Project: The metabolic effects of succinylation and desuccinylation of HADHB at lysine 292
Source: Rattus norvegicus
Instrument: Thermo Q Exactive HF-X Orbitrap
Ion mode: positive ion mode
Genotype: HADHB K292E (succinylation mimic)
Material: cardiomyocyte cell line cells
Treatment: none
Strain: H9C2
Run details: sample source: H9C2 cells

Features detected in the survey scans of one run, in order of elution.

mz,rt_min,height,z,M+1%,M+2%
171.1378,5.64,1.0e6,-,-,-
132.5314,5.65,8.6e6,-,-,-
217.1441,5.65,2.3e6,-,-,-
94.5463,5.65,1.7e6,-,-,-
90.5798,5.65,1.6e6,-,-,-
212.2377,5.65,1.2e6,-,-,-
363.3020,5.65,1.2e6,-,-,-
247.1558,5.65,9.7e5,-,-,-
219.1014,5.65,9.7e5,-,-,-
163.1483,5.65,8.2e5,-,-,-
428.3355,5.66,4.3e6,1,25,-
221.1542,5.66,3.0e6,-,-,-
120.0256,5.66,2.8e6,-,-,-
223.1695,5.66,2.6e6,-,-,-
175.1122,5.66,1.3e6,-,-,-
90.5828,5.66,1.1e6,-,-,-
110.0248,5.66,1.0e6,-,-,-
102.0383,5.66,1.0e6,-,-,-
114.0554,5.66,9.8e5,-,-,-
122.5474,5.68,8.9e6,-,-,-
199.1690,5.68,4.2e6,-,-,-
181.1589,5.68,1.5e6,-,-,-
205.1590,5.68,1.5e6,-,-,-
244.2270,5.68,1.4e6,-,-,-
106.0655,5.68,1.2e6,-,-,-
143.1068,5.68,1.1e6,-,-,-
136.0757,5.68,9.3e5,-,-,-
140.0048,5.68,7.0e5,-,-,-
109.1016,5.69,8.4e6,-,-,-
108.0812,5.69,4.4e6,-,-,-
202.1807,5.69,1.2e6,-,-,-
611.1828,5.69,1.1e6,-,-,-
113.0964,5.69,1.1e6,-,-,-
95.0690,5.69,9.3e5,-,-,-
389.2108,5.70,2.3e6,-,-,-
104.0309,5.70,1.4e6,-,-,-
211.1333,5.70,1.2e6,-,-,-
316.2845,5.70,8.0e5,-,-,-
343.2953,5.72,5.7e6,-,-,-
494.4057,5.72,5.1e6,1,30,-
240.2324,5.72,2.9e6,-,-,-
322.0783,5.72,2.9e6,-,-,-
76.0400,5.72,2.7e6,-,-,-
299.0624,5.72,2.1e6,-,-,-
591.9803,5.72,1.3e6,-,-,-
429.1888,5.72,1.1e6,-,-,-
428.0362,5.72,7.6e5,-,-,-
121.0284,5.72,7.2e5,-,-,-
293.1389,5.73,6.3e6,-,-,-
624.3952,5.73,2.5e6,-,-,-
328.1762,5.73,2.2e6,-,-,-
255.1951,5.73,1.7e6,-,-,-
707.5355,5.73,1.3e6,-,-,-
701.5530,5.73,1.1e6,-,-,-
151.0617,5.73,1.1e6,-,-,-
270.2058,5.73,1.1e6,-,-,-
480.3086,5.73,9.2e5,-,-,-
253.1442,5.74,2.8e6,-,-,-
84.0581,5.74,2.1e6,-,-,-
233.1173,5.74,1.7e6,-,-,-
128.0710,5.74,1.3e6,-,-,-
197.1536,5.74,1.2e6,-,-,-
263.1625,5.74,1.1e6,-,-,-
136.1123,5.74,1.1e6,-,-,-
467.3328,5.74,1.1e6,-,-,-
98.0606,5.74,7.9e5,-,-,-
185.1537,5.74,7.2e5,-,-,-
272.2585,5.75,8.3e6,1,18,-
90.5074,5.75,5.3e6,-,-,-
207.1385,5.75,2.1e6,-,-,-
95.0444,5.75,2.0e6,-,-,-
186.2215,5.75,2.0e6,-,-,-
291.2526,5.75,1.5e6,-,-,-
93.0704,5.75,1.2e6,-,-,-
180.0446,5.75,1.2e6,-,-,-
267.1587,5.75,1.1e6,-,-,-
187.0647,5.75,6.7e5,-,-,-
193.1587,5.76,9.1e6,1,11,-
175.1483,5.76,7.6e6,1,13,-
165.1641,5.76,2.1e6,-,-,-
174.6017,5.76,1.4e6,-,-,-
191.1066,5.76,1.3e6,-,-,-
454.2924,5.76,1.1e6,-,-,-
126.0553,5.76,1.1e6,-,-,-
204.1016,5.76,1.0e6,-,-,-
110.1048,5.76,9.7e5,-,-,-
93.1408,5.76,9.0e5,-,-,-
111.0441,5.76,8.8e5,-,-,-
419.3162,5.76,8.5e5,-,-,-
81.0704,5.78,2.8e6,-,-,-
183.1743,5.78,2.3e6,-,-,-
284.9728,5.78,1.3e6,-,-,-
266.1515,5.78,1.2e6,-,-,-
227.1646,5.78,1.1e6,-,-,-
139.0753,5.78,8.1e5,-,-,-
199.1327,5.79,5.1e6,-,-,-
297.1329,5.79,2.1e6,-,-,-
163.1120,5.79,1.4e6,-,-,-
283.1004,5.79,1.3e6,-,-,-
295.2272,5.79,1.1e6,-,-,-
125.0600,5.79,9.5e5,-,-,-
122.0604,5.79,8.8e5,-,-,-
519.1420,5.79,8.2e5,-,-,-
207.0177,5.79,8.0e5,-,-,-
372.1970,5.80,1.6e6,-,-,-
195.1227,5.80,1.2e6,-,-,-
184.1695,5.80,9.4e5,-,-,-
127.0755,5.80,9.1e5,-,-,-
203.1796,5.80,8.8e5,-,-,-
164.0666,5.80,8.5e5,-,-,-
88.1127,5.80,7.3e5,-,-,-
163.1243,5.80,7.1e5,-,-,-
288.2530,5.82,4.0e6,-,-,-
254.2479,5.82,3.0e6,-,-,-
194.1177,5.82,2.0e6,-,-,-
242.2115,5.82,1.7e6,-,-,-
707.5454,5.82,1.6e6,-,-,-
500.2773,5.82,1.3e6,-,-,-
239.2007,5.82,9.2e5,-,-,-
236.9570,5.82,8.8e5,-,-,-
295.1895,5.83,2.4e6,-,-,-
83.0634,5.83,2.4e6,-,-,-
440.2761,5.83,2.1e6,-,-,-
369.3521,5.83,1.8e6,-,-,-
310.1138,5.83,1.0e6,-,-,-
729.5954,5.83,9.2e5,-,-,-
399.7665,5.83,8.1e5,-,-,-
106.0504,5.83,8.0e5,-,-,-
103.0588,5.83,7.4e5,-,-,-
177.0914,5.84,3.7e6,-,-,-
115.0868,5.84,2.5e6,-,-,-
496.3408,5.84,1.8e6,-,-,-
610.1864,5.84,1.6e6,-,-,-
313.2361,5.84,1.5e6,-,-,-
205.1227,5.84,1.3e6,-,-,-
81.0535,5.84,1.2e6,-,-,-
114.0553,5.84,8.1e5,-,-,-
251.2004,5.85,2.7e6,-,-,-
132.0356,5.85,2.7e6,-,-,-
347.1462,5.85,2.3e6,-,-,-
247.1330,5.85,2.1e6,-,-,-
155.1068,5.85,1.2e6,-,-,-
153.0771,5.85,9.8e5,-,-,-
809.5843,5.85,8.2e5,-,-,-
89.0796,5.85,7.1e5,-,-,-
117.0704,5.85,6.8e5,-,-,-
168.1385,5.87,5.5e6,-,-,-
237.1486,5.87,2.7e6,-,-,-
414.3328,5.87,2.2e6,-,-,-
329.2314,5.87,1.4e6,-,-,-
199.1803,5.87,1.3e6,-,-,-
136.9403,5.87,1.2e6,-,-,-
269.2109,5.88,9.4e6,1,17,-
272.2213,5.88,7.0e6,-,-,-
254.2109,5.88,6.4e6,-,-,-
278.1747,5.88,3.5e6,-,-,-
289.1586,5.88,2.6e6,-,-,-
385.1550,5.88,1.9e6,-,-,-
219.1380,5.88,1.7e6,-,-,-
296.1311,5.88,1.5e6,-,-,-
726.5374,5.88,1.3e6,-,-,-
165.1276,5.88,9.6e5,-,-,-
375.1947,5.88,9.3e5,-,-,-
213.1476,5.88,8.1e5,-,-,-
153.0409,5.88,7.2e5,-,-,-
155.9743,5.88,7.2e5,-,-,-
265.0904,5.89,8.3e6,-,-,-
347.2989,5.89,5.6e6,1,19,-
266.0876,5.89,4.3e6,-,-,-
207.0322,5.89,3.8e6,-,-,-
252.0172,5.89,3.8e6,-,-,-
226.0424,5.89,2.9e6,-,-,-
241.0740,5.89,2.7e6,-,-,-
266.0694,5.89,2.6e6,-,-,-
181.0411,5.89,2.2e6,-,-,-
744.5565,5.89,2.0e6,-,-,-
133.5304,5.89,1.7e6,-,-,-
227.0398,5.89,1.5e6,-,-,-
749.5321,5.89,1.4e6,-,-,-
227.0578,5.89,1.0e6,-,-,-
102.0383,5.89,8.9e5,-,-,-
548.3019,5.89,7.5e5,-,-,-
181.1585,5.90,1.1e6,-,-,-
219.1745,5.92,5.9e6,-,-,-
808.5836,5.92,1.6e6,-,-,-
343.2865,5.92,1.2e6,-,-,-
269.1754,5.92,9.4e5,-,-,-
272.1850,5.93,8.4e6,-,-,-
256.2639,5.93,5.2e6,-,-,-
195.1378,5.93,4.6e6,-,-,-
237.1844,5.93,4.3e6,-,-,-
225.1964,5.93,3.4e6,-,-,-
273.0909,5.93,2.5e6,-,-,-
420.1986,5.93,2.5e6,-,-,-
201.1638,5.93,1.7e6,-,-,-
191.1432,5.93,8.3e5,-,-,-
97.0654,5.94,7.1e6,-,-,-
109.0653,5.94,5.3e6,-,-,-
429.1893,5.94,5.0e6,-,-,-
274.2242,5.94,4.2e6,-,-,-
